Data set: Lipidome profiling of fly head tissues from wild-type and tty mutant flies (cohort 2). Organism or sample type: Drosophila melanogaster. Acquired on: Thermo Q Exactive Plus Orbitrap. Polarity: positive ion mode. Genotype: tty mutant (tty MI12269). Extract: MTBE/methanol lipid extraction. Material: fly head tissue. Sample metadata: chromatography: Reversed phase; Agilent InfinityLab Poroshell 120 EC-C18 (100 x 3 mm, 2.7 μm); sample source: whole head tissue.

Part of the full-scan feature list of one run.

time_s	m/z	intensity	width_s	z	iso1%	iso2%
569	555.429	1.9e5	11	-	-	-
569	531.386	1.8e5	8	-	-	-
569	610.279	1.7e5	9	-	-	-
569	381.340	1.3e5	13	-	-	-
570	552.260	5.9e5	11	-	-	-
570	953.559	3.7e5	6	1	58	-
570	549.299	1.6e5	16	-	-	-
570	559.381	1.3e5	8	-	-	-
571	539.318	4.6e5	10	-	-	-
571	949.623	3.8e5	7	1	57	22
571	534.363	2.1e5	11	1	45	-
571	419.282	1.9e5	16	-	-	-
571	387.303	1.8e5	10	1	38	-
571	494.289	1.7e5	7	-	-	-
571	531.830	1.3e5	7	-	-	-
571	505.280	1.2e5	7	-	-	-
571	313.273	8.9e5	27	1	29	-
571	375.156	2.7e5	12	-	-	-
571	541.397	2.5e5	10	-	-	-
571	862.572	1.4e5	17	-	-	-
571	460.251	1.3e5	19	-	-	-
571	600.311	1.2e5	14	-	-	-
571	454.598	1.1e5	9	-	-	-
571	926.362	1.0e5	11	-	-	-
571	339.213	1.0e5	5	-	-	-
572	929.559	5.7e5	10	1	52	-
572	457.300	4.8e5	12	-	-	-
572	321.239	3.6e5	21	1	24	-
572	580.259	2.7e5	14	-	-	-
572	623.315	2.3e5	16	-	-	-
572	409.347	2.1e5	19	-	-	-
572	951.540	1.9e5	9	1	71	-
572	841.060	1.5e5	15	-	-	-
572	485.265	1.3e5	10	-	-	-
572	473.767	1.0e5	7	-	-	-
572	492.248	6.2e5	9	1	43	-
572	508.289	2.4e5	6	2	41	-
573	536.283	3.1e5	11	-	-	-
573	925.359	1.7e5	14	-	-	-
573	540.321	1.7e5	10	-	-	-
